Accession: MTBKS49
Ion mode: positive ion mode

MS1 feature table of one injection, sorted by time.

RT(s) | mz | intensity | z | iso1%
821 | 106.905 | 2.8e1 | - | -
821 | 635.415 | 2.7e1 | - | -
821 | 600.437 | 2.4e1 | - | -
822 | 780.550 | 3.2e1 | - | -
822 | 657.283 | 3.2e1 | - | -
823 | 284.908 | 4.3e1 | - | -
823 | 615.403 | 3.0e1 | - | -
823 | 732.550 | 4.3e1 | - | -
824 | 657.272 | 2.6e1 | - | -
824 | 655.265 | 3.6e1 | - | -
824 | 133.929 | 2.4e1 | - | -
825 | 640.274 | 3.1e1 | - | -
825 | 780.535 | 2.9e1 | - | -
825 | 108.514 | 2.6e1 | - | -
826 | 141.984 | 3.1e1 | - | -
826 | 391.271 | 2.9e1 | - | -
827 | 140.991 | 6.9e1 | - | -
827 | 133.977 | 3.6e1 | - | -
827 | 263.236 | 3.2e1 | - | -
827 | 656.269 | 2.7e1 | - | -
827 | 733.556 | 2.6e1 | - | -
827 | 638.270 | 2.5e1 | - | -
827 | 607.261 | 4.3e1 | - | -
829 | 141.981 | 3.3e1 | - | -
829 | 599.404 | 7.0e1 | - | -
829 | 399.304 | 2.7e1 | - | -
829 | 142.985 | 2.7e1 | - | -
830 | 634.411 | 4.9e1 | - | -
830 | 639.277 | 4.9e1 | - | -
830 | 187.921 | 2.5e1 | - | -
831 | 106.908 | 3.2e1 | - | -
831 | 317.202 | 3.1e1 | - | -
831 | 524.369 | 2.9e1 | - | -
831 | 108.904 | 2.4e1 | - | -
831 | 281.259 | 4.3e1 | - | -
831 | 181.118 | 2.8e1 | - | -
831 | 632.397 | 2.3e1 | - | -
832 | 140.996 | 4.1e1 | - | -
833 | 613.477 | 2.3e1 | - | -
833 | 618.408 | 3.5e1 | - | -
